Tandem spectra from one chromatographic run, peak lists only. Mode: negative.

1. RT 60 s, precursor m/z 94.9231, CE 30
m/z 94.9232 (100)
m/z 95.0230 (1)

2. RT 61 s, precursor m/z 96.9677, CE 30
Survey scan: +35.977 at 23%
m/z 78.9572 (100)
m/z 96.9677 (20)

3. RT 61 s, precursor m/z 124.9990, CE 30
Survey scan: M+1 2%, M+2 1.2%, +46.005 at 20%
m/z 78.9572 (100)
m/z 124.9989 (5)

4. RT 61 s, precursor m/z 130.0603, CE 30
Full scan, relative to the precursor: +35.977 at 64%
m/z 87.0434 (41)
m/z 88.0385 (100)
m/z 113.0224 (6)
m/z 113.0338 (6)
m/z 114.0176 (7)

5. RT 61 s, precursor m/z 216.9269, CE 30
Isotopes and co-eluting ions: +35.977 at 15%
m/z 78.9572 (33)
m/z 96.9203 (5)
m/z 96.9677 (100)
m/z 198.9163 (14)

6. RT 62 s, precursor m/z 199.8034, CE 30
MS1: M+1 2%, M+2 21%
m/z 78.9572 (3)
m/z 124.9992 (2)
m/z 162.8373 (60)
m/z 164.8344 (55)
m/z 199.8034 (100)

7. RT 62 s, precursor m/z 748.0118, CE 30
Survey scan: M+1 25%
m/z 78.9572 (58)
m/z 198.9165 (33)
m/z 240.9273 (39)
m/z 262.9090 (47)
m/z 401.9948 (55)
m/z 424.9762 (32)
m/z 444.0056 (34)
m/z 628.0540 (100)
m/z 650.0366 (52)
m/z 748.0109 (97)

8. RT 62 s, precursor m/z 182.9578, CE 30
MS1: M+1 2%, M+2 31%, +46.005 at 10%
m/z 78.9572 (65)
m/z 124.9990 (100)
m/z 136.9158 (21)
m/z 182.9578 (5)

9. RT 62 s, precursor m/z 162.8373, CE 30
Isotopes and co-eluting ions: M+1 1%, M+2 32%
m/z 94.9231 (1)
m/z 105.0175 (7)
m/z 162.8374 (100)

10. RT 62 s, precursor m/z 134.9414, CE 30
m/z 70.0469 (5)
m/z 71.0119 (13)
m/z 73.0161 (6)
m/z 75.0068 (30)
m/z 78.9574 (18)
m/z 92.0234 (10)
m/z 96.9677 (100)
m/z 115.0017 (10)
m/z 117.0060 (31)

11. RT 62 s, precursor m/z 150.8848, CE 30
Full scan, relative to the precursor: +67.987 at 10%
m/z 92.9261 (100)

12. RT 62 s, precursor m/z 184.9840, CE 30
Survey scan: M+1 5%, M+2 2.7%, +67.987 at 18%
m/z 78.9572 (74)
m/z 96.9677 (100)
m/z 124.9989 (7)
m/z 184.9839 (19)

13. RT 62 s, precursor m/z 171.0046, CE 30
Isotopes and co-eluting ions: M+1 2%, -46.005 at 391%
m/z 78.9572 (100)
m/z 96.9677 (16)
m/z 171.0046 (26)

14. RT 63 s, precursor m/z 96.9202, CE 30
m/z 78.9572 (100)

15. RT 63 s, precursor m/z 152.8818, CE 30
m/z 78.9572 (26)
m/z 92.9261 (51)
m/z 94.9232 (100)
m/z 96.9677 (5)

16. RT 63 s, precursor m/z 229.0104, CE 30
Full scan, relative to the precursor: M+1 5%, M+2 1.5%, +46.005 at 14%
m/z 78.9572 (51)
m/z 96.9677 (100)
m/z 138.9783 (15)
m/z 171.0046 (20)
m/z 210.9996 (5)
m/z 229.0103 (6)

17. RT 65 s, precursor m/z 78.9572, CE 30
m/z 78.9170 (1)
m/z 78.9572 (100)

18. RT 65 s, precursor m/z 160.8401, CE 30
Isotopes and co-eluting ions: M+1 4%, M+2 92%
m/z 67.5082 (2)
m/z 160.8403 (100)

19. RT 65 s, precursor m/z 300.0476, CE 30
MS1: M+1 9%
m/z 78.9572 (60)
m/z 96.9677 (100)
m/z 138.9783 (6)
m/z 198.9998 (17)
m/z 282.0370 (3)
m/z 300.0477 (22)

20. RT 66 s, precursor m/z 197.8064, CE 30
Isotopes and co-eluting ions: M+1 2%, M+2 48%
m/z 78.9572 (5)
m/z 160.8403 (34)
m/z 162.8373 (92)
m/z 197.8063 (100)

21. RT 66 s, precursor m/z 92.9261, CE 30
m/z 92.9261 (100)

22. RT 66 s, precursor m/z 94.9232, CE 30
m/z 67.0286 (1)
m/z 68.1684 (6)
m/z 94.9232 (100)

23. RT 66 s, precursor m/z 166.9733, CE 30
m/z 78.9572 (100)

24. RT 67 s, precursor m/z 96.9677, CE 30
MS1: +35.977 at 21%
m/z 78.9572 (100)
m/z 96.9677 (18)

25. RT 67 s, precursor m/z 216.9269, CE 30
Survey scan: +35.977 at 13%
m/z 78.9572 (34)
m/z 96.9203 (4)
m/z 96.9677 (100)
m/z 198.9163 (14)

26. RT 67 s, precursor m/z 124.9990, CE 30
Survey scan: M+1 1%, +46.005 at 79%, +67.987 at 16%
m/z 78.9572 (100)
m/z 124.9989 (4)

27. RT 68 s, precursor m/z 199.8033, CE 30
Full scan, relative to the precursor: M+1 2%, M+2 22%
m/z 162.8374 (65)
m/z 164.8344 (60)
m/z 199.8035 (100)

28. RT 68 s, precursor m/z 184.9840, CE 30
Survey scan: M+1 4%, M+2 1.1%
m/z 78.9572 (70)
m/z 96.9677 (100)
m/z 184.9840 (18)

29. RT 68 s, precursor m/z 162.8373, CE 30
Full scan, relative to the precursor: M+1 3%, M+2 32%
m/z 105.0176 (3)
m/z 162.8374 (100)

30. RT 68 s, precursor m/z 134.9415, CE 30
m/z 70.0458 (4)
m/z 75.0069 (17)
m/z 78.9571 (18)
m/z 92.0234 (21)
m/z 96.9678 (100)

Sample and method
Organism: Homo sapiens
Material: colorectal cancer cells
Time: 72 h pyruvate deprivation
Strain: RKO
Genotype: SIRT3 knockdown (shSIRT3)
Treatment: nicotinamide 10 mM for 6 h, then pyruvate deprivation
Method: negative mode, HSS T3 reversed phase
Project: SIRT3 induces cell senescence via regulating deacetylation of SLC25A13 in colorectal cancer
